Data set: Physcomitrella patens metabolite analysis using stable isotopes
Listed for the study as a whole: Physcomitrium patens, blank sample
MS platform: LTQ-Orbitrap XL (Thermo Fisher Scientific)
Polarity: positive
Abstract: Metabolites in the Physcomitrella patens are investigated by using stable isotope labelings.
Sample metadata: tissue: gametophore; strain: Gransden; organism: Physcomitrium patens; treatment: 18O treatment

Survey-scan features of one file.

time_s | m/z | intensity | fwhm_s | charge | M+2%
1419 | 553.286 | 1.9e5 | 10 | 1 | 80
1419 | 539.284 | 1.5e5 | 8 | - | -
1419 | 494.248 | 1.5e5 | 8 | - | -
1419 | 201.112 | 1.4e5 | 8 | - | -
1419 | 557.294 | 1.2e5 | 10 | - | -
1421 | 310.129 | 1.4e5 | 10 | - | -
1422 | 455.191 | 6.2e5 | 10 | 1 | 71
1422 | 249.061 | 2.6e5 | 14 | - | -
1422 | 341.207 | 2.4e5 | 8 | - | -
1422 | 191.143 | 1.6e5 | 10 | - | -
1422 | 518.260 | 1.3e5 | 8 | - | -
1422 | 217.147 | 1.2e5 | 17 | - | -
1422 | 459.200 | 1.2e5 | 8 | - | -
1422 | 1210.305 | 1.2e5 | 13 | - | -
1422 | 964.428 | 1.1e5 | 6 | - | -
1424 | 179.143 | 7.8e5 | 8 | 1 | -
1424 | 1109.471 | 6.3e5 | 10 | 1 | 109
1424 | 494.237 | 5.8e5 | 8 | 1 | -
1424 | 231.050 | 5.8e5 | 14 | 1 | -
1424 | 1113.480 | 5.3e5 | 10 | 1 | -
1424 | 217.191 | 4.9e5 | 17 | - | -
1424 | 883.406 | 3.8e5 | 10 | 1 | 60
1424 | 229.157 | 3.6e5 | 8 | - | -
1424 | 437.181 | 3.3e5 | 10 | 1 | -
1424 | 1107.467 | 2.8e5 | 10 | 1 | -
1424 | 439.185 | 2.5e5 | 10 | 1 | 28
1424 | 127.039 | 1.5e5 | 17 | - | -
1424 | 644.328 | 1.3e5 | 8 | - | -
1424 | 550.238 | 1.3e5 | 8 | - | -
1424 | 520.264 | 1.3e5 | 8 | - | -
1424 | 189.127 | 1.2e5 | 10 | - | -
1424 | 533.275 | 1.2e5 | 13 | - | -
1426 | 173.137 | 3.9e5 | 16 | - | -
1426 | 155.107 | 2.9e5 | 19 | - | -
1426 | 881.402 | 1.9e5 | 10 | 1 | -
1426 | 404.155 | 1.4e5 | 9 | - | -
1426 | 1117.488 | 1.4e5 | 9 | - | -
1427 | 411.211 | 7.4e5 | 28 | 1 | -
1427 | 393.201 | 7.1e5 | 12 | 1 | 9
1427 | 426.234 | 4.3e5 | 25 | 1 | -
1427 | 318.139 | 3.0e5 | 9 | - | -
1427 | 428.238 | 2.4e5 | 23 | 1 | -
1427 | 373.186 | 2.0e5 | 12 | - | -
1427 | 1045.476 | 1.5e5 | 12 | 1 | 108
1427 | 1043.472 | 1.2e5 | 8 | - | -
1429 | 319.141 | 3.1e5 | 9 | 2 | -
1429 | 320.144 | 3.0e5 | 8 | - | -
1429 | 386.217 | 2.1e5 | 8 | - | -
1429 | 639.296 | 1.4e5 | 15 | - | -
1429 | 321.146 | 1.2e5 | 12 | 1 | -
1429 | 1049.485 | 1.2e5 | 9 | - | -
1430 | 436.172 | 2.8e5 | 8 | - | -
1430 | 496.195 | 2.2e5 | 9 | 2 | -
1430 | 431.676 | 1.9e5 | 8 | - | -
1430 | 433.680 | 1.4e5 | 8 | - | -
1430 | 438.176 | 1.3e5 | 8 | - | -
1432 | 374.145 | 7.6e5 | 9 | 1 | 9
1432 | 497.197 | 2.5e5 | 9 | 2 | -
1432 | 498.199 | 2.4e5 | 9 | 2 | -
1432 | 339.108 | 2.0e5 | 9 | - | -
1432 | 432.678 | 1.8e5 | 8 | - | -
1432 | 991.383 | 1.5e5 | 9 | 1 | -
1432 | 499.201 | 1.5e5 | 9 | 2 | -
1432 | 321.097 | 1.5e5 | 9 | - | -
1433 | 452.213 | 2.5e5 | 15 | 1 | -
1433 | 993.387 | 2.2e5 | 9 | 1 | 68
1433 | 511.292 | 1.3e5 | 8 | - | -
1435 | 644.292 | 6.6e5 | 27 | 1 | 9
1435 | 1271.541 | 1.9e5 | 22 | - | -
1435 | 201.112 | 1.3e5 | 12 | - | -
1436 | 547.186 | 4.6e5 | 8 | 1 | 22
1436 | 1273.545 | 3.0e5 | 22 | 1 | 106
1436 | 449.166 | 2.6e5 | 11 | 1 | -
1436 | 637.292 | 2.1e5 | 14 | 1 | -
1436 | 654.302 | 1.9e5 | 23 | 1 | 81
1436 | 635.288 | 1.9e5 | 15 | 1 | -
1436 | 635.254 | 1.7e5 | 26 | 1 | -
1438 | 356.170 | 4.8e5 | 9 | 1 | -
1438 | 358.175 | 2.9e5 | 9 | 1 | 25
1438 | 466.192 | 2.5e5 | 11 | - | -
1438 | 639.261 | 1.5e5 | 33 | - | -
1439 | 1272.544 | 1.4e5 | 22 | - | -
1441 | 395.191 | 4.8e5 | 13 | 1 | -
1441 | 397.195 | 2.6e5 | 9 | 1 | -
1441 | 377.181 | 2.3e5 | 8 | 1 | -
1443 | 267.159 | 2.9e5 | 6 | - | -
1443 | 429.212 | 2.6e5 | 9 | 1 | -
1443 | 652.298 | 2.2e5 | 22 | - | -
1443 | 411.201 | 1.5e5 | 8 | - | -
1443 | 447.223 | 1.5e5 | 8 | - | -
1444 | 1118.864 | 6.6e5 | 14 | 1 | 8
1444 | 1118.664 | 5.4e5 | 17 | 1 | 20
1444 | 1119.064 | 5.0e5 | 17 | 1 | -
1446 | 1118.463 | 5.2e5 | 17 | 1 | 18
1446 | 1118.263 | 4.7e5 | 16 | 1 | 20
1446 | 1118.063 | 3.2e5 | 16 | - | -
1446 | 1117.862 | 2.5e5 | 17 | - | -
1446 | 1007.403 | 1.6e5 | 10 | 1 | 63
1446 | 1104.256 | 1.5e5 | 14 | 1 | -
1446 | 1104.857 | 1.4e5 | 16 | - | -
1446 | 521.202 | 1.2e5 | 8 | - | -
1446 | 1005.399 | 1.2e5 | 10 | 1 | -
1447 | 335.113 | 6.3e5 | 8 | 1 | 12
1447 | 231.050 | 3.0e5 | 11 | - | -
1447 | 741.260 | 3.0e5 | 6 | - | -
1447 | 353.123 | 2.6e5 | 10 | 1 | -
1447 | 504.205 | 2.5e5 | 10 | 2 | -
1447 | 505.207 | 2.0e5 | 10 | 2 | -
1447 | 503.203 | 1.9e5 | 10 | 2 | -
1447 | 619.187 | 1.8e5 | 8 | - | -
1447 | 353.206 | 1.7e5 | 22 | - | -
1447 | 506.209 | 1.5e5 | 10 | 2 | -
1447 | 416.192 | 1.4e5 | 8 | - | -
1449 | 351.201 | 3.3e5 | 22 | 1 | -
1451 | 653.270 | 8.1e5 | 25 | 1 | 86
1451 | 657.279 | 4.8e5 | 25 | 1 | 44
1451 | 272.201 | 1.4e5 | 8 | - | -
1451 | 553.301 | 1.2e5 | 8 | 1 | -
1452 | 417.176 | 6.6e5 | 8 | 1 | -
1452 | 651.266 | 5.4e5 | 25 | 1 | -
1452 | 435.186 | 3.4e5 | 8 | - | -
1452 | 452.213 | 2.6e5 | 8 | - | -
1452 | 419.180 | 2.5e5 | 8 | 1 | -
1452 | 443.191 | 2.2e5 | 6 | - | -
1452 | 461.202 | 1.7e5 | 8 | 1 | -
1452 | 1104.656 | 1.6e5 | 16 | 1 | -
1452 | 295.092 | 1.5e5 | 8 | - | -
1452 | 220.097 | 1.3e5 | 10 | - | -
1452 | 555.305 | 1.3e5 | 8 | - | -
1452 | 195.088 | 1.3e5 | 569 | - | -
1452 | 189.127 | 1.3e5 | 8 | - | -
1452 | 736.209 | 1.2e5 | 6 | - | -
1454 | 421.207 | 1.7e5 | 8 | 1 | -
1454 | 504.317 | 1.2e5 | 12 | - | -
1455 | 453.248 | 2.3e5 | 8 | - | -
1455 | 455.253 | 1.5e5 | 8 | - | -
1457 | 481.228 | 2.9e5 | 9 | 1 | 31
1457 | 463.217 | 2.5e5 | 9 | - | -
1457 | 1393.328 | 1.5e5 | 9 | 2 | -
1457 | 498.255 | 1.2e5 | 9 | - | -
1459 | 1114.463 | 5.8e5 | 12 | - | -
1459 | 451.181 | 2.1e5 | 9 | - | -
1459 | 1114.262 | 2.1e5 | 12 | - | -
1461 | 494.252 | 7.2e5 | 9 | 1 | 7
1461 | 1101.057 | 5.5e5 | 12 | 1 | 16
1461 | 1101.658 | 5.3e5 | 10 | 1 | -
1461 | 1101.458 | 4.8e5 | 14 | 1 | -
1461 | 1100.856 | 3.6e5 | 16 | 1 | 32
1461 | 426.212 | 3.1e5 | 10 | 1 | -
1461 | 314.160 | 2.7e5 | 12 | 1 | -
1461 | 1100.456 | 1.9e5 | 16 | - | -
1461 | 468.208 | 1.9e5 | 10 | 1 | -
1461 | 433.171 | 1.9e5 | 14 | - | -
1461 | 428.217 | 1.8e5 | 9 | - | -
1461 | 203.128 | 1.5e5 | 9 | - | -
1461 | 1393.077 | 1.2e5 | 9 | 2 | -
1462 | 1101.257 | 4.9e5 | 14 | 1 | 10
1462 | 1100.656 | 3.0e5 | 15 | - | -
1462 | 1205.501 | 1.8e5 | 12 | 1 | 41
1462 | 410.145 | 1.7e5 | 9 | - | -
1462 | 1205.301 | 1.5e5 | 10 | - | -
1462 | 1205.100 | 1.4e5 | 10 | - | -
1462 | 1204.700 | 1.4e5 | 7 | - | -
1462 | 1204.901 | 1.3e5 | 12 | 1 | -
1464 | 907.384 | 5.5e5 | 9 | 1 | 59
1464 | 903.376 | 4.4e5 | 9 | 1 | 102
1464 | 899.367 | 4.3e5 | 9 | 1 | 93
1464 | 649.251 | 2.4e5 | 12 | 1 | -
1464 | 911.393 | 2.0e5 | 7 | - | -
1464 | 1205.701 | 2.0e5 | 9 | 1 | -
1464 | 1206.303 | 1.9e5 | 9 | 1 | -
1464 | 617.261 | 1.9e5 | 10 | 1 | -
1464 | 1206.103 | 1.8e5 | 10 | 1 | 33
1464 | 1206.904 | 1.6e5 | 9 | 1 | -
1466 | 577.266 | 3.1e5 | 9 | 1 | 97
1466 | 581.274 | 1.8e5 | 9 | 1 | -
1466 | 311.124 | 1.6e5 | 9 | - | -
1466 | 309.108 | 1.4e5 | 9 | - | -
1466 | 450.197 | 1.2e5 | 9 | - | -
1469 | 553.286 | 1.9e5 | 9 | 1 | 101
1469 | 557.294 | 1.3e5 | 9 | - | -
1471 | 236.092 | 2.1e5 | 10 | - | -
1473 | 411.201 | 1.6e5 | 8 | - | -
1473 | 463.181 | 1.2e5 | 8 | - | -
1474 | 461.238 | 8.0e5 | 8 | 1 | 52
1474 | 267.159 | 4.9e5 | 8 | 1 | -
1474 | 429.212 | 4.2e5 | 10 | 1 | -
1474 | 447.223 | 2.0e5 | 8 | - | -
1474 | 398.181 | 1.4e5 | 8 | 1 | -
1474 | 321.647 | 1.2e5 | 22 | - | -
1476 | 506.321 | 1.3e5 | 15 | 1 | -
1478 | 287.233 | 3.6e5 | 6 | - | -
1478 | 517.222 | 1.9e5 | 6 | - | -
1478 | 265.112 | 1.3e5 | 1487 | - | -
1481 | 561.302 | 7.6e5 | 11 | 1 | 66
1481 | 443.191 | 3.4e5 | 8 | 1 | -
1481 | 639.248 | 1.2e5 | 14 | - | -
1482 | 320.144 | 5.6e5 | 19 | 2 | -
1482 | 404.192 | 5.4e5 | 9 | 1 | -
1482 | 207.102 | 4.7e5 | 9 | 1 | -
1482 | 225.112 | 4.2e5 | 8 | 1 | -
1482 | 189.091 | 4.0e5 | 8 | 1 | -
1482 | 161.096 | 1.4e5 | 9 | - | -
1484 | 319.141 | 7.4e5 | 19 | 2 | -
1484 | 318.139 | 7.0e5 | 19 | 2 | -
1484 | 571.087 | 4.9e5 | 9 | 1 | 54
1484 | 321.146 | 3.7e5 | 19 | 1 | -
1484 | 1281.563 | 1.8e5 | 18 | 1 | -
1484 | 575.096 | 1.7e5 | 11 | 1 | 78
1484 | 391.285 | 1.3e5 | 934 | - | -
1485 | 1271.541 | 4.2e5 | 18 | - | -
1485 | 483.223 | 2.1e5 | 9 | 1 | 100
1485 | 593.250 | 1.7e5 | 9 | 1 | 87
1485 | 639.296 | 1.6e5 | 29 | 1 | 60
1485 | 641.263 | 1.4e5 | 17 | 1 | 62
1487 | 637.254 | 1.9e5 | 17 | 1 | -
1487 | 635.296 | 1.6e5 | 25 | 1 | -
1487 | 639.305 | 1.3e5 | 28 | 1 | 72
1487 | 521.202 | 1.3e5 | 8 | - | -
1487 | 429.176 | 1.2e5 | 12 | 1 | -
1488 | 464.213 | 1.2e5 | 9 | - | -
1488 | 515.249 | 1.2e5 | 9 | - | -
1488 | 611.249 | 1.2e5 | 9 | - | -
1490 | 422.670 | 2.3e5 | 8 | - | -
1490 | 652.298 | 2.1e5 | 22 | 1 | 102
1490 | 844.334 | 2.1e5 | 9 | - | -
1490 | 656.306 | 1.8e5 | 22 | 1 | 64
1490 | 846.338 | 1.5e5 | 9 | 1 | 80
1490 | 424.675 | 1.4e5 | 8 | 1 | -
1491 | 366.191 | 5.0e5 | 11 | 1 | -
1491 | 945.377 | 2.9e5 | 9 | 1 | 104
1491 | 949.386 | 2.6e5 | 9 | 1 | 40
1491 | 130.050 | 2.4e5 | 629 | 1 | -
1491 | 943.373 | 2.0e5 | 9 | 1 | -
1491 | 619.265 | 1.5e5 | 23 | 1 | 69
1493 | 312.144 | 3.9e5 | 9 | 1 | -
1494 | 1273.545 | 5.6e5 | 18 | 1 | 104
1494 | 1272.544 | 3.0e5 | 18 | - | -
1494 | 1269.536 | 2.0e5 | 18 | 1 | -
1494 | 269.226 | 1.8e5 | 9 | 1 | -
1497 | 712.307 | 2.2e5 | 11 | 1 | 67
1497 | 710.302 | 1.5e5 | 18 | 1 | -
1497 | 639.260 | 1.5e5 | 28 | - | -
1497 | 639.252 | 1.2e5 | 9 | - | -
1499 | 489.197 | 1.7e5 | 9 | 1 | 52
1499 | 223.133 | 1.2e5 | 11 | - | -
1501 | 369.143 | 2.6e5 | 10 | 1 | -
1502 | 623.260 | 5.2e5 | 13 | 1 | 72
1502 | 621.256 | 3.4e5 | 21 | 1 | -
1502 | 655.275 | 2.5e5 | 12 | 1 | 79
1502 | 367.139 | 2.2e5 | 11 | 1 | -
1502 | 371.147 | 1.6e5 | 11 | - | -
1502 | 627.269 | 1.4e5 | 22 | 1 | -
1502 | 421.195 | 1.2e5 | 19 | 1 | -
1504 | 422.670 | 7.4e5 | 8 | 2 | -
1504 | 423.673 | 6.9e5 | 8 | 2 | -
1504 | 424.675 | 5.4e5 | 8 | 2 | -
1504 | 844.334 | 3.5e5 | 7 | 1 | 81
1504 | 425.677 | 2.8e5 | 8 | 2 | -
1504 | 419.191 | 2.7e5 | 17 | 1 | -
1504 | 848.343 | 2.2e5 | 10 | 1 | 51
1504 | 308.149 | 1.7e5 | 8 | - | -
1505 | 454.228 | 1.4e5 | 16 | - | -
1509 | 1115.264 | 6.0e5 | 30 | 1 | -
1509 | 1100.856 | 1.5e5 | 25 | - | -
1509 | 438.233 | 1.4e5 | 9 | - | -
1509 | 403.196 | 1.3e5 | 7 | - | -
1509 | 314.160 | 1.2e5 | 20 | 1 | -
1509 | 1101.257 | 1.2e5 | 70 | - | -
1511 | 1116.467 | 2.9e5 | 90 | 1 | -
1511 | 398.181 | 1.8e5 | 19 | 1 | -
1511 | 400.185 | 1.2e5 | 17 | 1 | -
1513 | 408.202 | 1.2e5 | 17 | - | -
1515 | 732.324 | 6.8e5 | 10 | 1 | 97
1515 | 736.333 | 4.5e5 | 10 | 1 | 65
1515 | 316.175 | 2.2e5 | 10 | 1 | -
1517 | 336.144 | 5.0e5 | 10 | 1 | -
1517 | 418.244 | 2.8e5 | 11 | 1 | -
1517 | 375.201 | 1.7e5 | 11 | 1 | -
1517 | 420.248 | 1.7e5 | 11 | - | -
1517 | 364.197 | 1.5e5 | 8 | - | -
1519 | 213.149 | 1.8e5 | 11 | - | -
1519 | 1116.867 | 1.7e5 | 35 | - | -
1519 | 1101.658 | 1.3e5 | 23 | - | -
1521 | 258.243 | 6.0e5 | 9 | 1 | -
1521 | 666.333 | 2.6e5 | 13 | 1 | 78
1521 | 593.249 | 1.6e5 | 11 | 1 | 87
1523 | 557.259 | 8.2e5 | 9 | 1 | 66
1523 | 209.154 | 3.0e5 | 11 | 1 | -
1523 | 561.268 | 2.1e5 | 9 | 1 | -
1523 | 515.212 | 1.4e5 | 9 | - | -
1523 | 517.217 | 1.2e5 | 9 | - | -
1523 | 211.158 | 1.2e5 | 11 | - | -
1526 | 403.208 | 2.2e5 | 10 | 1 | -
1526 | 214.071 | 1.3e5 | 8 | - | -
1528 | 428.228 | 4.8e5 | 10 | 1 | -
1528 | 249.061 | 4.4e5 | 10 | 1 | -
1528 | 930.433 | 3.3e5 | 8 | 1 | 104
1528 | 502.265 | 2.7e5 | 12 | 1 | 51
1528 | 173.133 | 2.3e5 | 10 | - | -
1528 | 532.239 | 1.7e5 | 15 | 1 | 49
1528 | 251.065 | 1.5e5 | 10 | - | -
1528 | 552.153 | 1.5e5 | 12 | 1 | 43
1528 | 421.186 | 1.4e5 | 10 | - | -
1528 | 410.217 | 1.2e5 | 10 | - | -
1530 | 533.275 | 1.2e5 | 25 | 1 | 37
1532 | 466.280 | 1.6e5 | 29 | 1 | 77
1534 | 633.256 | 2.2e5 | 12 | 1 | -
1534 | 285.221 | 1.4e5 | 19 | - | -
1534 | 500.234 | 1.2e5 | 8 | - | -
1536 | 539.249 | 6.1e5 | 11 | 1 | 66
1536 | 291.196 | 3.5e5 | 11 | 1 | -
1536 | 293.200 | 2.2e5 | 9 | - | -
1536 | 543.257 | 1.5e5 | 11 | 1 | -
1536 | 609.245 | 1.2e5 | 11 | 1 | 77
1536 | 428.243 | 1.2e5 | 13 | 1 | -
1542 | 409.207 | 2.4e5 | 10 | 1 | 10
1542 | 227.128 | 2.2e5 | 10 | 1 | -
1542 | 353.144 | 1.6e5 | 10 | - | -
1544 | 651.266 | 8.4e5 | 12 | 1 | -
1544 | 457.171 | 6.8e5 | 12 | 1 | 10
1544 | 657.279 | 6.2e5 | 12 | 1 | 33
1544 | 492.208 | 4.5e5 | 10 | 1 | 9
1544 | 475.181 | 3.0e5 | 10 | 1 | -
1544 | 301.249 | 1.6e5 | 8 | - | -
1544 | 209.117 | 1.2e5 | 10 | - | -
1546 | 1115.064 | 5.7e5 | 97 | - | -
1546 | 258.134 | 3.2e5 | 10 | 1 | -
1550 | 736.375 | 1.2e5 | 11 | 1 | 86
1552 | 193.159 | 4.7e5 | 9 | 1 | -
1552 | 175.148 | 3.4e5 | 9 | - | -
1552 | 211.169 | 2.5e5 | 9 | - | -
1552 | 587.287 | 2.3e5 | 11 | - | -
1552 | 280.238 | 1.6e5 | 11 | - | -
1554 | 1117.067 | 1.5e5 | 88 | - | -
1554 | 496.218 | 1.5e5 | 11 | - | -
1554 | 247.169 | 1.5e5 | 9 | - | -
1557 | 322.165 | 5.1e5 | 9 | 1 | -
1557 | 227.154 | 4.0e5 | 9 | - | -
1557 | 529.228 | 3.1e5 | 9 | 1 | 55
1557 | 388.160 | 1.4e5 | 17 | 1 | -
1559 | 1114.663 | 2.8e5 | 104 | - | -
1559 | 1116.667 | 2.5e5 | 101 | - | -
1559 | 1118.463 | 2.0e5 | 55 | - | -
1559 | 1118.263 | 1.6e5 | 63 | 1 | -
1561 | 260.149 | 3.7e5 | 14 | 1 | -
1561 | 1118.864 | 1.8e5 | 75 | - | -
1561 | 431.191 | 1.8e5 | 11 | 1 | 20
1563 | 356.170 | 3.8e5 | 24 | 1 | -
1563 | 476.213 | 3.8e5 | 9 | 1 | -
1563 | 633.256 | 2.4e5 | 13 | 1 | -
1568 | 473.166 | 4.0e5 | 9 | 1 | -
1568 | 556.276 | 3.3e5 | 11 | 1 | 52
1568 | 291.196 | 2.5e5 | 11 | - | -
1568 | 490.192 | 1.7e5 | 11 | 1 | -
1568 | 455.155 | 1.2e5 | 9 | - | -
1568 | 225.112 | 1.2e5 | 11 | - | -
1570 | 515.249 | 1.9e5 | 11 | 1 | 86
1570 | 211.169 | 1.4e5 | 11 | - | -
1572 | 457.207 | 3.4e5 | 19 | 1 | 58
1572 | 474.234 | 3.3e5 | 13 | 1 | 45
1572 | 1118.663 | 1.8e5 | 71 | 1 | 10
1572 | 1119.064 | 1.5e5 | 72 | 1 | -
1574 | 342.191 | 7.1e5 | 11 | 1 | -
1574 | 426.212 | 3.3e5 | 11 | 1 | -
1574 | 191.143 | 2.5e5 | 13 | 1 | -
1574 | 587.250 | 2.3e5 | 8 | 1 | 74
1574 | 428.217 | 2.0e5 | 11 | 1 | -
1574 | 577.255 | 1.5e5 | 11 | 1 | 64
1574 | 575.250 | 1.3e5 | 13 | 1 | -
1579 | 319.227 | 1.4e5 | 11 | 1 | -
1581 | 163.133 | 8.3e5 | 6 | 1 | -
1581 | 480.259 | 4.5e5 | 11 | 1 | 31
1581 | 481.207 | 2.7e5 | 11 | 1 | 48
1581 | 498.270 | 1.9e5 | 11 | 1 | 53
1583 | 1118.063 | 1.3e5 | 65 | - | -
1585 | 833.318 | 1.4e5 | 8 | 1 | 72
1587 | 556.275 | 1.6e5 | 10 | 1 | 48
1587 | 291.196 | 1.2e5 | 14 | 1 | -
1589 | 232.170 | 1.3e5 | 12 | 1 | -
1591 | 653.270 | 8.3e5 | 10 | 1 | 84
1591 | 651.266 | 7.1e5 | 10 | 1 | -
1591 | 657.279 | 4.8e5 | 10 | 1 | 34
1591 | 459.186 | 1.7e5 | 9 | 1 | -
1591 | 494.223 | 1.2e5 | 9 | - | -
1593 | 557.259 | 6.8e5 | 11 | 1 | 66
1593 | 561.268 | 1.9e5 | 11 | 1 | 11
1595 | 321.145 | 1.4e5 | 11 | 1 | -
1595 | 649.251 | 1.3e5 | 17 | 1 | -
1596 | 443.191 | 6.7e5 | 9 | 1 | 5
1596 | 478.228 | 5.6e5 | 9 | 1 | 7
1596 | 425.181 | 2.9e5 | 9 | 1 | -
1596 | 213.149 | 2.4e5 | 9 | 1 | -
1596 | 407.170 | 1.5e5 | 9 | 1 | -
1598 | 378.155 | 2.3e5 | 11 | 1 | 19
1603 | 201.164 | 1.5e5 | 16 | 1 | -
1603 | 467.228 | 1.3e5 | 10 | 1 | 58
1605 | 356.228 | 2.5e5 | 8 | 1 | -
1605 | 480.259 | 2.2e5 | 16 | 1 | -
1605 | 177.149 | 2.1e5 | 8 | - | -
